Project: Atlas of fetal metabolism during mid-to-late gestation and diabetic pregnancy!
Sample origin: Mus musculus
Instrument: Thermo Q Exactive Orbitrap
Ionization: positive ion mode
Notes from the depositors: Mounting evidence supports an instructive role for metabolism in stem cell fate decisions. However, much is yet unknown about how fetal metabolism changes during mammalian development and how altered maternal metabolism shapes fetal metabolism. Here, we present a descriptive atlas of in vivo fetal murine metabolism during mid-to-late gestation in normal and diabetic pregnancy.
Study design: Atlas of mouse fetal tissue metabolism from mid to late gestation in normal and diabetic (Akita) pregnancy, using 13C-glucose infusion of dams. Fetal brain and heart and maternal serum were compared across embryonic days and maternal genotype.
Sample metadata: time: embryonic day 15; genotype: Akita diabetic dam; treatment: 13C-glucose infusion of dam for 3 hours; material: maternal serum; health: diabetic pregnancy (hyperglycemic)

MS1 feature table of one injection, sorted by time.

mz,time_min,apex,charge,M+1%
283.9921,10.72,2.9e5,1,7
288.9475,10.72,2.2e5,1,7
193.0338,10.72,1.9e5,1,14
407.0417,10.72,1.7e5,1,25
147.0284,10.72,1.0e5,-,-
308.0900,10.72,1.0e5,-,-
268.0653,10.72,7.4e4,-,-
122.0269,10.72,6.4e4,-,-
218.0256,10.72,6.4e4,-,-
269.9757,10.72,5.6e4,-,-
175.0233,10.72,4.8e4,-,-
213.0704,10.72,4.5e4,-,-
256.0421,10.72,3.5e4,-,-
287.0022,10.72,3.3e4,-,-
526.9892,10.72,3.2e4,-,-
296.0965,10.72,3.2e4,-,-
326.9318,10.72,3.1e4,-,-
129.0181,10.72,2.5e4,-,-
554.9058,10.72,1.7e4,-,-
361.9691,10.72,1.6e4,-,-
392.0102,10.72,1.5e4,-,-
314.0332,10.72,1.5e4,-,-
426.1022,10.72,1.5e4,-,-
157.0128,10.72,1.4e4,-,-
341.9970,10.72,1.2e4,-,-
622.0048,10.72,1.1e4,-,-
396.9656,10.72,1.0e4,-,-
186.1063,10.72,9.8e3,-,-
351.1017,10.72,9.5e3,-,-
158.0959,10.72,8.6e3,-,-
251.0690,10.72,7.8e3,-,-
257.1682,10.72,7.7e3,-,-
192.1670,10.72,7.3e3,-,-
198.1120,10.72,7.3e3,-,-
230.9894,10.77,2.9e5,1,14
509.1706,10.77,8.3e4,1,21
175.1436,10.77,3.3e4,-,-
366.9243,10.77,2.8e4,-,-
291.9575,10.77,2.3e4,-,-
215.0048,10.77,2.3e4,-,-
523.0700,10.77,1.9e4,-,-
315.0592,10.77,1.9e4,-,-
500.0341,10.77,1.9e4,-,-
480.9734,10.77,1.8e4,-,-
341.0021,10.77,1.7e4,-,-
532.9236,10.77,1.7e4,-,-
398.9547,10.77,1.6e4,-,-
215.1006,10.77,1.6e4,-,-
215.0261,10.77,1.5e4,-,-
215.0069,10.77,1.4e4,-,-
409.0182,10.77,1.2e4,-,-
343.9586,10.77,1.1e4,-,-
136.0424,10.77,1.1e4,-,-
576.8870,10.77,9.1e3,-,-
210.1423,10.77,8.6e3,-,-
236.9973,10.82,1.8e5,1,13
429.0233,10.82,9.1e4,1,25
502.9555,10.82,3.3e4,-,-
213.1201,10.82,3.1e4,-,-
310.9290,10.82,2.0e4,-,-
315.2282,10.82,1.9e4,-,-
215.0514,10.82,1.5e4,-,-
529.0875,10.82,1.2e4,-,-
292.9924,10.82,8.9e3,-,-
252.9709,10.88,3.0e4,-,-
531.1527,10.88,3.0e4,-,-
133.0574,10.88,2.4e4,-,-
133.1129,10.88,1.9e4,-,-
399.0547,10.88,1.4e4,-,-
357.2480,10.88,1.2e4,-,-
643.0313,10.88,8.3e3,-,-
116.0839,10.88,6.2e3,-,-
115.0866,10.94,2.4e5,1,6
134.1002,10.94,1.8e5,1,9
344.1835,10.94,3.3e4,-,-
347.1045,10.94,2.9e4,1,22
421.0365,10.94,2.7e4,-,-
177.0865,10.94,1.8e4,-,-
425.1861,10.94,1.1e4,-,-
70.0657,10.94,9.6e3,-,-
163.1072,10.99,2.7e4,-,-
133.1374,10.99,2.6e4,-,-
133.1145,10.99,2.2e4,-,-
448.0839,10.99,8.2e3,-,-
133.0761,10.99,8.1e3,-,-
548.9822,10.99,7.1e3,-,-
369.0864,10.99,6.5e3,-,-
258.9790,11.05,2.0e4,-,-
334.9737,11.05,1.3e4,-,-
298.2729,11.11,3.4e3,-,-
155.0786,11.16,1.0e5,1,6
133.0555,11.16,2.4e4,-,-
171.0528,11.16,9.4e3,-,-
356.9553,11.16,6.5e3,-,-
275.0367,11.16,6.5e3,-,-
84.0447,11.16,3.5e3,-,-
523.9958,11.22,2.9e4,1,11
177.0605,11.22,2.4e4,-,-
133.0801,11.22,2.4e4,-,-
217.0528,11.22,5.0e3,-,-
